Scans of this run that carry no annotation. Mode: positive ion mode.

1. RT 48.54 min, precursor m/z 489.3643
pico 235.8955 intens. 4
pico 278.0965 intens. 5
pico 345.7583 intens. 4
pico 369.2314 intens. 5
pico 386.2907 intens. 13
pico 399.2477 intens. 11
pico 401.2648 intens. 100
pico 443.0879 intens. 10
pico 456.0951 intens. 9
pico 457.2553 intens. 7
pico 462.1054 intens. 5
pico 471.0817 intens. 27
pico 471.2325 intens. 8
pico 471.3062 intens. 12
pico 472.0832 intens. 7
pico 472.3542 intens. 8
pico 478.7493 intens. 4
pico 480.5352 intens. 5

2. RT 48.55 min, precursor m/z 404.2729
pico 338.2159 intens. 4
pico 339.2184 intens. 4
pico 340.2208 intens. 16
pico 370.2418 intens. 13
pico 371.2444 intens. 10
pico 372.2470 intens. 100
pico 386.2628 intens. 5

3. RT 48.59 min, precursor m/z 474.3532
pico 259.2015 intens. 13
pico 270.1327 intens. 3
pico 287.1607 intens. 4
pico 312.9248 intens. 2
pico 315.1911 intens. 4
pico 337.2034 intens. 2
pico 367.2242 intens. 5
pico 382.2350 intens. 8
pico 399.2495 intens. 31
pico 400.2432 intens. 6
pico 403.1102 intens. 2
pico 411.2133 intens. 5
pico 429.0724 intens. 3
pico 429.2232 intens. 100
pico 442.2557 intens. 19
pico 456.1189 intens. 4
pico 456.3337 intens. 3
pico 457.1025 intens. 3

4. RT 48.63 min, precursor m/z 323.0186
pico 251.0340 intens. 18
pico 295.0238 intens. 23
pico 304.0241 intens. 100
pico 305.0276 intens. 23
pico 323.0187 intens. 23

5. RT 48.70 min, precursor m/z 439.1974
pico 202.0499 intens. 17
pico 265.0608 intens. 5
pico 331.0710 intens. 3
pico 366.0874 intens. 10
pico 377.1132 intens. 5
pico 394.0820 intens. 13
pico 394.1399 intens. 18
pico 395.0663 intens. 9
pico 412.0932 intens. 100
pico 422.1135 intens. 72
pico 422.1711 intens. 4

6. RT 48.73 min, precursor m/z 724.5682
pico 191.0656 intens. 3
pico 228.8253 intens. 3
pico 337.2063 intens. 6
pico 338.2072 intens. 3
pico 500.9071 intens. 3
pico 505.1045 intens. 15
pico 506.1090 intens. 33
pico 523.1157 intens. 46
pico 524.1195 intens. 100
pico 529.1572 intens. 3
pico 553.8508 intens. 3
pico 567.6323 intens. 3
pico 616.1744 intens. 12
pico 643.1938 intens. 3
pico 678.5490 intens. 3
pico 679.4103 intens. 4
pico 706.0331 intens. 4
pico 706.2031 intens. 4

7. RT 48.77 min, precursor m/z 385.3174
pico 120.0237 intens. 3
pico 175.0027 intens. 5
pico 202.0497 intens. 5
pico 210.1490 intens. 2
pico 226.1440 intens. 6
pico 240.1595 intens. 7
pico 243.1785 intens. 4
pico 244.1810 intens. 3
pico 277.0047 intens. 2
pico 313.0975 intens. 3
pico 334.7278 intens. 7
pico 335.1966 intens. 3
pico 350.0665 intens. 6
pico 353.2072 intens. 29
pico 357.0593 intens. 4
pico 367.0920 intens. 8
pico 367.2228 intens. 13
pico 368.0765 intens. 100

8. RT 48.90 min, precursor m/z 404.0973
pico 338.2158 intens. 5
pico 339.2184 intens. 7
pico 340.2203 intens. 14
pico 369.2365 intens. 3
pico 370.2417 intens. 12
pico 371.2444 intens. 43
pico 372.2469 intens. 100
pico 386.0667 intens. 7
pico 386.2632 intens. 4

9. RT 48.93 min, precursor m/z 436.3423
pico 182.1540 intens. 3
pico 209.1649 intens. 22
pico 210.1489 intens. 18
pico 210.1682 intens. 6
pico 211.1522 intens. 5
pico 226.1914 intens. 48
pico 227.1948 intens. 14
pico 228.1593 intens. 5
pico 308.2693 intens. 2
pico 309.2535 intens. 3
pico 326.2802 intens. 3
pico 335.2440 intens. 5
pico 336.2281 intens. 100
pico 337.2315 intens. 51
pico 417.3224 intens. 31
pico 418.3256 intens. 24

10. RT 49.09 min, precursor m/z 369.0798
pico 210.1490 intens. 13
pico 227.1756 intens. 4
pico 228.1595 intens. 6
pico 242.1752 intens. 7
pico 337.2121 intens. 100
pico 350.0660 intens. 31
pico 351.0693 intens. 18

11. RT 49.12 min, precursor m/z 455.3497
pico 209.1649 intens. 24
pico 210.1489 intens. 5
pico 210.1682 intens. 23
pico 211.1522 intens. 5
pico 211.1715 intens. 2
pico 226.1914 intens. 7
pico 227.1948 intens. 7
pico 327.2835 intens. 3
pico 336.2281 intens. 7
pico 337.2316 intens. 20
pico 338.2343 intens. 4
pico 418.3258 intens. 6
pico 419.3285 intens. 2
pico 427.0561 intens. 12
pico 427.0924 intens. 11
pico 435.3326 intens. 2
pico 436.3363 intens. 100
pico 437.3392 intens. 39

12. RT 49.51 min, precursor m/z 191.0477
pico 116.9872 intens. 10
pico 116.9956 intens. 6
pico 119.0113 intens. 4
pico 120.0235 intens. 6
pico 129.9587 intens. 19
pico 135.0803 intens. 3
pico 144.9821 intens. 20
pico 145.0273 intens. 11
pico 145.9900 intens. 100
pico 146.9984 intens. 4
pico 148.0392 intens. 5
pico 148.8438 intens. 3
pico 163.0378 intens. 8
pico 163.0502 intens. 5
pico 164.0008 intens. 5
pico 173.0957 intens. 4
pico 175.0488 intens. 54
pico 175.9645 intens. 3

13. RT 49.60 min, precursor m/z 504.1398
pico 215.1280 intens. 35
pico 266.0463 intens. 6
pico 384.0500 intens. 5
pico 395.0663 intens. 12
pico 411.0642 intens. 6
pico 411.0980 intens. 28
pico 412.0457 intens. 24
pico 427.3041 intens. 10
pico 457.3145 intens. 5
pico 458.1357 intens. 7
pico 459.1389 intens. 100
pico 459.2815 intens. 17
pico 475.0924 intens. 12
pico 485.0768 intens. 35
pico 485.1261 intens. 8
pico 486.0832 intens. 20
pico 486.1049 intens. 18
pico 487.0936 intens. 12

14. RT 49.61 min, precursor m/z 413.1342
pico 175.0027 intens. 6
pico 304.0239 intens. 2
pico 305.1161 intens. 2
pico 306.0762 intens. 3
pico 323.0817 intens. 6
pico 324.0848 intens. 4
pico 341.0920 intens. 7
pico 342.0774 intens. 4
pico 342.0944 intens. 3
pico 378.1166 intens. 3
pico 385.0820 intens. 4
pico 386.0665 intens. 11
pico 395.0664 intens. 100
pico 396.0692 intens. 57
pico 396.1276 intens. 20

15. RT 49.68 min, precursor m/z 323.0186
pico 251.0339 intens. 14
pico 295.0238 intens. 18
pico 304.0240 intens. 100
pico 305.0275 intens. 24
pico 323.0186 intens. 18

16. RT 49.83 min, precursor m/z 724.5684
pico 242.7589 intens. 4
pico 427.9921 intens. 4
pico 435.4188 intens. 4
pico 464.3629 intens. 4
pico 505.1036 intens. 9
pico 506.1068 intens. 28
pico 523.1133 intens. 42
pico 524.1171 intens. 100
pico 556.1912 intens. 4
pico 562.7325 intens. 5
pico 597.0161 intens. 4
pico 616.1749 intens. 9
pico 651.4054 intens. 5
pico 672.6622 intens. 4
pico 679.4146 intens. 6
pico 698.9545 intens. 5
pico 706.2050 intens. 5
pico 706.4586 intens. 7

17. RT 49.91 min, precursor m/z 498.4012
pico 215.1276 intens. 31
pico 298.0432 intens. 5
pico 301.9279 intens. 3
pico 303.1796 intens. 9
pico 347.2050 intens. 8
pico 391.7421 intens. 5
pico 405.0783 intens. 5
pico 409.0239 intens. 5
pico 418.2550 intens. 4
pico 419.0118 intens. 5
pico 435.2588 intens. 100
pico 453.2691 intens. 39
pico 453.3428 intens. 21
pico 470.0393 intens. 6
pico 480.1274 intens. 54
pico 480.3450 intens. 4
pico 481.1009 intens. 10
pico 481.3388 intens. 6

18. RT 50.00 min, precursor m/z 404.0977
pico 282.2170 intens. 2
pico 329.9933 intens. 2
pico 337.2124 intens. 4
pico 338.2177 intens. 4
pico 339.2183 intens. 17
pico 340.2207 intens. 14
pico 359.0570 intens. 4
pico 359.2065 intens. 9
pico 361.7365 intens. 2
pico 369.2386 intens. 6
pico 370.2420 intens. 24
pico 371.2446 intens. 100
pico 372.2468 intens. 92
pico 385.2625 intens. 4
pico 386.0674 intens. 8
pico 386.0846 intens. 7
pico 386.2630 intens. 7

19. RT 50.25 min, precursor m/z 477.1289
pico 159.0212 intens. 5
pico 175.0026 intens. 33
pico 302.1051 intens. 54
pico 303.1089 intens. 8
pico 350.0670 intens. 8
pico 356.0545 intens. 6
pico 368.0768 intens. 32
pico 369.0801 intens. 6
pico 384.0503 intens. 100
pico 385.0536 intens. 6
pico 405.0877 intens. 22
pico 405.1235 intens. 19
pico 442.0753 intens. 75
pico 449.0757 intens. 18
pico 450.0604 intens. 23
pico 459.0437 intens. 5
pico 459.0981 intens. 54
pico 460.0845 intens. 75

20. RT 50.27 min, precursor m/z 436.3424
pico 209.1649 intens. 26
pico 210.1489 intens. 22
pico 210.1682 intens. 9
pico 211.1521 intens. 6
pico 226.1914 intens. 50
pico 227.1948 intens. 16
pico 228.1595 intens. 5
pico 309.2534 intens. 4
pico 326.2802 intens. 4
pico 335.2442 intens. 6
pico 336.2281 intens. 100
pico 337.2316 intens. 60
pico 417.3223 intens. 31
pico 418.3256 intens. 29

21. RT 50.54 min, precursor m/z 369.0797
pico 210.1490 intens. 5
pico 228.1594 intens. 2
pico 242.1753 intens. 3
pico 322.0341 intens. 2
pico 337.2123 intens. 51
pico 350.0660 intens. 100
pico 351.0694 intens. 64
pico 359.2148 intens. 3

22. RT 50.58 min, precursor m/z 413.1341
pico 175.0026 intens. 16
pico 249.1121 intens. 9
pico 305.1161 intens. 9
pico 323.0815 intens. 6
pico 324.0846 intens. 5
pico 341.0919 intens. 6
pico 342.0767 intens. 9
pico 342.0946 intens. 6
pico 369.0793 intens. 20
pico 369.1697 intens. 12
pico 378.1174 intens. 7
pico 385.1668 intens. 8
pico 386.0661 intens. 39
pico 387.0686 intens. 6
pico 395.0663 intens. 91
pico 396.0685 intens. 100
pico 396.1274 intens. 53
pico 397.0561 intens. 12

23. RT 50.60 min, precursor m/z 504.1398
pico 202.0504 intens. 5
pico 266.0446 intens. 3
pico 395.0675 intens. 4
pico 411.0637 intens. 4
pico 411.0980 intens. 18
pico 431.1050 intens. 3
pico 458.1356 intens. 9
pico 459.0735 intens. 3
pico 459.1386 intens. 100
pico 459.2793 intens. 12
pico 469.1126 intens. 3
pico 475.0923 intens. 4
pico 476.1262 intens. 4
pico 485.0768 intens. 30
pico 485.1266 intens. 6
pico 486.0833 intens. 13
pico 486.1052 intens. 12
pico 487.0964 intens. 4

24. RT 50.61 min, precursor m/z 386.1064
pico 175.0025 intens. 2
pico 350.0660 intens. 11
pico 351.0695 intens. 3
pico 368.0766 intens. 100
pico 369.0799 intens. 23

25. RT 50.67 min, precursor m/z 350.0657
pico 304.0241 intens. 17
pico 322.0344 intens. 100
pico 350.0660 intens. 12

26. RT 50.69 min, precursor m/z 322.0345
pico 251.0340 intens. 5
pico 295.0239 intens. 6
pico 304.0240 intens. 100
pico 305.0275 intens. 15
pico 322.0347 intens. 5

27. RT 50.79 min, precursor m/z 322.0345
pico 251.0339 intens. 4
pico 295.0238 intens. 5
pico 304.0240 intens. 100
pico 305.0275 intens. 17
pico 322.0346 intens. 5

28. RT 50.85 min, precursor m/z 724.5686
pico 260.1380 intens. 3
pico 349.0137 intens. 3
pico 392.9742 intens. 3
pico 505.1044 intens. 12
pico 506.1061 intens. 32
pico 523.1133 intens. 39
pico 524.1171 intens. 100
pico 616.1697 intens. 13
pico 656.4382 intens. 3
pico 679.4155 intens. 6
pico 706.2154 intens. 4

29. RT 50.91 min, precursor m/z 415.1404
pico 237.1599 intens. 21
pico 250.1155 intens. 10
pico 259.2016 intens. 100
pico 273.1805 intens. 22
pico 306.0766 intens. 9
pico 326.9657 intens. 15
pico 337.2126 intens. 15
pico 355.2227 intens. 24
pico 365.2071 intens. 16
pico 370.0805 intens. 15
pico 370.1729 intens. 9
pico 383.2179 intens. 93
pico 387.0713 intens. 10
pico 396.0696 intens. 14
pico 397.0689 intens. 25
pico 397.1272 intens. 14
pico 397.2334 intens. 82
pico 397.2696 intens. 29

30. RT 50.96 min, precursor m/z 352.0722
pico 305.0275 intens. 10
pico 306.0296 intens. 7
pico 322.0346 intens. 10
pico 323.0380 intens. 100
pico 324.0401 intens. 97
pico 341.0483 intens. 2

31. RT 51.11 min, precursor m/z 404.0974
pico 120.0238 intens. 4
pico 178.8586 intens. 3
pico 189.1208 intens. 3
pico 204.8950 intens. 3
pico 338.2157 intens. 7
pico 339.2188 intens. 14
pico 340.2209 intens. 11
pico 340.7632 intens. 2
pico 359.0582 intens. 3
pico 369.2375 intens. 8
pico 370.2419 intens. 18
pico 371.2445 intens. 100
pico 372.2469 intens. 100
pico 375.9902 intens. 14
pico 385.2597 intens. 6
pico 386.0708 intens. 10
pico 386.2632 intens. 4
pico 394.0018 intens. 5

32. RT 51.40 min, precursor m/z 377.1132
pico 303.0398 intens. 3
pico 321.0507 intens. 15
pico 331.0713 intens. 20
pico 349.0817 intens. 100

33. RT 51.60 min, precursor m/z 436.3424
pico 166.1592 intens. 2
pico 182.1540 intens. 2
pico 209.1649 intens. 26
pico 210.1490 intens. 21
pico 210.1682 intens. 8
pico 211.1521 intens. 5
pico 226.1914 intens. 49
pico 227.1949 intens. 16
pico 228.1596 intens. 4
pico 308.2696 intens. 2
pico 309.2537 intens. 3
pico 325.2957 intens. 2
pico 326.2804 intens. 4
pico 335.2440 intens. 6
pico 336.2281 intens. 100
pico 337.2316 intens. 59
pico 417.3224 intens. 32
pico 418.3258 intens. 26

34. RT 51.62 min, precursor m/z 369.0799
pico 210.1490 intens. 6
pico 227.1756 intens. 2
pico 228.1595 intens. 3
pico 242.1750 intens. 4
pico 322.0344 intens. 2
pico 337.2122 intens. 62
pico 350.0661 intens. 100
pico 351.0694 intens. 69

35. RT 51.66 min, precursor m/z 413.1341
pico 175.0025 intens. 14
pico 249.1123 intens. 20
pico 305.1158 intens. 8
pico 337.2119 intens. 8
pico 341.0919 intens. 7
pico 342.0774 intens. 8
pico 368.0749 intens. 8
pico 369.0791 intens. 22
pico 369.1698 intens. 25
pico 369.2386 intens. 11
pico 378.1166 intens. 10
pico 382.2339 intens. 9
pico 385.0818 intens. 7
pico 386.0668 intens. 24
pico 395.0662 intens. 99
pico 396.0687 intens. 100
pico 396.1273 intens. 72
pico 397.0682 intens. 9

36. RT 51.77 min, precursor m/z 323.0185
pico 251.0340 intens. 11
pico 295.0238 intens. 16
pico 304.0241 intens. 100
pico 305.0276 intens. 26
pico 323.0187 intens. 15

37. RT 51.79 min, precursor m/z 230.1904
pico 120.0238 intens. 2
pico 136.0057 intens. 2
pico 151.0289 intens. 2
pico 153.8196 intens. 2
pico 173.1199 intens. 16
pico 185.0836 intens. 3
pico 186.0452 intens. 4
pico 198.1488 intens. 3
pico 202.0527 intens. 3
pico 210.1676 intens. 2
pico 212.1646 intens. 73
pico 213.0666 intens. 2
pico 230.1904 intens. 100

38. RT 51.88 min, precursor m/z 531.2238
pico 210.2699 intens. 3
pico 253.0586 intens. 3
pico 425.1124 intens. 6
pico 439.0927 intens. 100
pico 441.1068 intens. 10
pico 448.8270 intens. 5
pico 485.0756 intens. 8
pico 486.1271 intens. 9
pico 486.1660 intens. 68
pico 487.0928 intens. 26
pico 502.1027 intens. 5
pico 503.1364 intens. 7
pico 512.1241 intens. 8
pico 513.0911 intens. 3
pico 513.1331 intens. 4
pico 513.8724 intens. 5
pico 514.1402 intens. 35
pico 524.1359 intens. 3

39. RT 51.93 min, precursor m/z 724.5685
pico 209.0175 intens. 4
pico 231.9690 intens. 4
pico 344.8109 intens. 4
pico 422.7187 intens. 4
pico 435.3281 intens. 4
pico 444.8665 intens. 4
pico 505.1050 intens. 13
pico 505.3113 intens. 5
pico 506.1066 intens. 27
pico 523.1140 intens. 38
pico 524.1167 intens. 100
pico 560.8646 intens. 5
pico 587.0790 intens. 4
pico 608.3358 intens. 4
pico 616.1733 intens. 14
pico 679.4077 intens. 6
pico 682.5797 intens. 5
pico 706.2012 intens. 7

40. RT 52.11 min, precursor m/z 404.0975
pico 114.1214 intens. 3
pico 120.0237 intens. 4
pico 200.0890 intens. 4
pico 212.7849 intens. 3
pico 225.0191 intens. 3
pico 283.3136 intens. 3
pico 337.2104 intens. 4
pico 338.2145 intens. 6
pico 339.2185 intens. 6
pico 340.2209 intens. 13
pico 346.8622 intens. 3
pico 359.0593 intens. 5
pico 369.2372 intens. 4
pico 370.2410 intens. 10
pico 371.2446 intens. 100
pico 372.2470 intens. 75
pico 386.0679 intens. 12
pico 395.2758 intens. 5

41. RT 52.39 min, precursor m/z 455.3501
pico 209.1650 intens. 23
pico 210.1488 intens. 5
pico 210.1682 intens. 24
pico 211.1522 intens. 5
pico 211.1715 intens. 3
pico 226.1914 intens. 7
pico 227.1949 intens. 7
pico 327.2838 intens. 3
pico 336.2282 intens. 7
pico 337.2316 intens. 20
pico 338.2340 intens. 6
pico 418.3256 intens. 6
pico 419.3293 intens. 3
pico 427.0568 intens. 3
pico 427.0940 intens. 2
pico 435.3331 intens. 5
pico 436.3365 intens. 99
pico 437.3393 intens. 100

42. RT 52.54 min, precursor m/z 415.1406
pico 249.1123 intens. 11
pico 250.1154 intens. 8
pico 256.1907 intens. 5
pico 259.2016 intens. 15
pico 306.1007 intens. 5
pico 337.2116 intens. 7
pico 351.2282 intens. 14
pico 369.2379 intens. 14
pico 370.0814 intens. 17
pico 370.1732 intens. 21
pico 383.2177 intens. 30
pico 383.2541 intens. 100
pico 396.0690 intens. 9
pico 397.0703 intens. 22
pico 397.1267 intens. 15
pico 397.1466 intens. 7
pico 397.2348 intens. 8
pico 397.2696 intens. 9

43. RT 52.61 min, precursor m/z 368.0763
pico 210.1489 intens. 4
pico 242.1751 intens. 2
pico 322.0347 intens. 2
pico 337.2123 intens. 36
pico 340.0457 intens. 2
pico 350.0662 intens. 98
pico 351.0695 intens. 100
pico 359.2147 intens. 3

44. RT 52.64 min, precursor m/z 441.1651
pico 202.0499 intens. 17
pico 203.0532 intens. 2
pico 265.0609 intens. 5
pico 331.0716 intens. 3
pico 366.0874 intens. 6
pico 394.0824 intens. 9
pico 395.0666 intens. 22
pico 395.1245 intens. 3
pico 396.0700 intens. 4
pico 396.1273 intens. 16
pico 412.0930 intens. 79
pico 413.0769 intens. 100
pico 414.0801 intens. 16
pico 422.1135 intens. 60
pico 423.0628 intens. 2
pico 423.1168 intens. 19
pico 423.3331 intens. 2

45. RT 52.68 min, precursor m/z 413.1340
pico 145.1013 intens. 7
pico 175.0026 intens. 11
pico 249.1122 intens. 47
pico 305.0919 intens. 7
pico 305.1156 intens. 7
pico 306.0758 intens. 7
pico 306.0999 intens. 15
pico 320.1019 intens. 7
pico 321.0873 intens. 11
pico 341.0920 intens. 9
pico 369.0795 intens. 22
pico 369.1696 intens. 47
pico 378.1160 intens. 10
pico 386.0684 intens. 10
pico 395.0664 intens. 100
pico 396.0693 intens. 98
pico 396.1273 intens. 71
pico 397.0710 intens. 8

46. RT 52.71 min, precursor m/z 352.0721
pico 305.0275 intens. 10
pico 306.0298 intens. 6
pico 322.0348 intens. 10
pico 323.0380 intens. 100
pico 324.0401 intens. 74
pico 341.0488 intens. 2

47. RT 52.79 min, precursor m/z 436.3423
pico 182.1539 intens. 3
pico 209.1649 intens. 25
pico 210.1489 intens. 20
pico 210.1682 intens. 7
pico 211.1523 intens. 5
pico 226.1914 intens. 51
pico 227.1948 intens. 17
pico 228.1595 intens. 5
pico 309.2536 intens. 3
pico 325.2959 intens. 2
pico 326.2804 intens. 3
pico 335.2441 intens. 5
pico 336.2281 intens. 100
pico 337.2315 intens. 55
pico 417.3222 intens. 30
pico 418.3257 intens. 25

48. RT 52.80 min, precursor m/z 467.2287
pico 210.1489 intens. 2
pico 336.2282 intens. 5
pico 337.2123 intens. 13
pico 354.2388 intens. 16
pico 377.0078 intens. 2
pico 421.9956 intens. 9
pico 423.0639 intens. 18
pico 431.3018 intens. 2
pico 439.0566 intens. 4
pico 440.0059 intens. 5
pico 449.0425 intens. 2
pico 449.0770 intens. 11
pico 449.3122 intens. 100
pico 449.3487 intens. 5
pico 450.0247 intens. 5
pico 450.0813 intens. 3
pico 450.2953 intens. 3

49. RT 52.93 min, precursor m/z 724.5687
pico 198.9123 intens. 4
pico 203.7654 intens. 4
pico 235.7493 intens. 4
pico 286.1158 intens. 4
pico 505.1033 intens. 16
pico 506.1065 intens. 33
pico 519.1933 intens. 4
pico 523.1141 intens. 38
pico 524.1175 intens. 100
pico 527.4245 intens. 4
pico 616.1656 intens. 6
pico 617.1821 intens. 5
pico 623.3425 intens. 4
pico 643.8469 intens. 4
pico 671.8915 intens. 4
pico 679.4085 intens. 8
pico 698.9465 intens. 4
pico 706.2093 intens. 7

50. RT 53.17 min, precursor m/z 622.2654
pico 165.1721 intens. 3
pico 213.8877 intens. 3
pico 315.9249 intens. 3
pico 323.7921 intens. 3
pico 351.1032 intens. 3
pico 377.1150 intens. 9
pico 422.1729 intens. 10
pico 427.8202 intens. 3
pico 456.5259 intens. 3
pico 522.2916 intens. 3
pico 532.1522 intens. 16
pico 554.4674 intens. 5
pico 577.0359 intens. 30
pico 577.1402 intens. 3
pico 577.2105 intens. 100
pico 578.1051 intens. 7
pico 582.0837 intens. 3
pico 595.1563 intens. 5

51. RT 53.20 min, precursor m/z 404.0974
pico 120.0236 intens. 6
pico 338.2156 intens. 4
pico 339.2184 intens. 16
pico 340.2204 intens. 10
pico 358.9776 intens. 3
pico 359.0579 intens. 7
pico 369.2378 intens. 6
pico 370.2420 intens. 12
pico 371.2445 intens. 100
pico 372.2469 intens. 61
pico 375.9900 intens. 6
pico 376.0920 intens. 3
pico 376.9577 intens. 3
pico 377.0554 intens. 4
pico 385.2627 intens. 4
pico 386.1023 intens. 29
pico 386.2421 intens. 3
pico 395.8414 intens. 3

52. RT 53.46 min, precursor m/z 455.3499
pico 209.1650 intens. 22
pico 210.1489 intens. 4
pico 210.1683 intens. 22
pico 211.1522 intens. 4
pico 226.1914 intens. 7
pico 227.1949 intens. 6
pico 327.2835 intens. 2
pico 336.2282 intens. 7
pico 337.2316 intens. 17
pico 338.2340 intens. 3
pico 399.0609 intens. 4
pico 399.0978 intens. 4
pico 409.0456 intens. 4
pico 418.3259 intens. 6
pico 427.0563 intens. 25
pico 427.0924 intens. 24
pico 436.3364 intens. 100
pico 437.3393 intens. 31

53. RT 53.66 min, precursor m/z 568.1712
pico 201.1021 intens. 23
pico 202.1053 intens. 16
pico 209.1646 intens. 4
pico 336.2262 intens. 4
pico 343.3067 intens. 22
pico 350.0656 intens. 38
pico 351.0692 intens. 52
pico 368.0764 intens. 72
pico 369.0798 intens. 100
pico 435.3326 intens. 11
pico 453.3438 intens. 23
pico 506.1060 intens. 60
pico 523.1108 intens. 5
pico 524.1166 intens. 64
pico 533.1517 intens. 5
pico 541.0630 intens. 8
pico 551.1642 intens. 85
pico 551.4639 intens. 9

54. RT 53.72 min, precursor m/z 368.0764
pico 210.1489 intens. 3
pico 242.1750 intens. 2
pico 337.2122 intens. 37
pico 350.0660 intens. 100
pico 351.0693 intens. 78

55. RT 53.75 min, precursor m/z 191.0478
pico 50.8955 intens. 4
pico 84.0774 intens. 4
pico 114.9966 intens. 4
pico 116.9873 intens. 6
pico 116.9958 intens. 7
pico 119.0112 intens. 9
pico 120.0231 intens. 4
pico 127.9207 intens. 4
pico 129.9586 intens. 16
pico 144.9820 intens. 15
pico 145.0272 intens. 17
pico 145.9900 intens. 100
pico 163.0378 intens. 8
pico 163.0502 intens. 11
pico 164.0014 intens. 4
pico 173.0966 intens. 6
pico 175.0489 intens. 65
pico 175.9193 intens. 5

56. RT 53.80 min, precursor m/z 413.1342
pico 145.1012 intens. 6
pico 173.0961 intens. 4
pico 175.0025 intens. 7
pico 233.1172 intens. 5
pico 249.1122 intens. 36
pico 305.1160 intens. 7
pico 306.0759 intens. 6
pico 323.0818 intens. 5
pico 341.0921 intens. 8
pico 369.0793 intens. 8
pico 369.1698 intens. 34
pico 378.1167 intens. 5
pico 386.0687 intens. 5
pico 395.0665 intens. 100
pico 396.0695 intens. 65
pico 396.1275 intens. 37
pico 397.0702 intens. 4
pico 413.1319 intens. 6

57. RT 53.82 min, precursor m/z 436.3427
pico 182.1540 intens. 3
pico 209.1649 intens. 24
pico 210.1489 intens. 21
pico 210.1682 intens. 9
pico 211.1521 intens. 5
pico 226.1915 intens. 52
pico 227.1949 intens. 17
pico 228.1594 intens. 5
pico 309.2537 intens. 4
pico 326.2802 intens. 3
pico 335.2443 intens. 5
pico 336.2281 intens. 100
pico 337.2316 intens. 60
pico 417.3224 intens. 31
pico 418.3257 intens. 27

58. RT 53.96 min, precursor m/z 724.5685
pico 214.1815 intens. 5
pico 216.1384 intens. 5
pico 278.9728 intens. 6
pico 337.3909 intens. 5
pico 410.6881 intens. 5
pico 425.1845 intens. 4
pico 505.1050 intens. 14
pico 506.1058 intens. 39
pico 523.1135 intens. 42
pico 524.1167 intens. 100
pico 573.2292 intens. 4
pico 650.8995 intens. 5
pico 664.3544 intens. 6
pico 666.8665 intens. 5
pico 673.9886 intens. 5
pico 679.4058 intens. 5
pico 706.1067 intens. 7
pico 706.2025 intens. 5

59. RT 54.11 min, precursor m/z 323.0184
pico 121.0284 intens. 2
pico 251.0339 intens. 11
pico 295.0237 intens. 14
pico 304.0241 intens. 100
pico 305.0275 intens. 29
pico 323.0185 intens. 11

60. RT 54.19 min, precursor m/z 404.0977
pico 116.0434 intens. 4
pico 117.9950 intens. 4
pico 139.9212 intens. 3
pico 179.0959 intens. 3
pico 246.2273 intens. 4
pico 250.8863 intens. 4
pico 297.2607 intens. 3
pico 335.1314 intens. 3
pico 339.2188 intens. 13
pico 340.2210 intens. 6
pico 359.0591 intens. 12
pico 369.2392 intens. 10
pico 370.2415 intens. 14
pico 371.2444 intens. 100
pico 372.2466 intens. 65
pico 382.1535 intens. 3
pico 386.0680 intens. 23
pico 388.1175 intens. 6

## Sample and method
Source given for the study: environmental samples
Instrument: LTQ Orbitrap Velos Pro
This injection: material: stream water; treatment: DBNPA biocide; time: day 14; health: hydraulic fracturing unimpacted; setting: East Elk stream; microcosm type: biotic
Title: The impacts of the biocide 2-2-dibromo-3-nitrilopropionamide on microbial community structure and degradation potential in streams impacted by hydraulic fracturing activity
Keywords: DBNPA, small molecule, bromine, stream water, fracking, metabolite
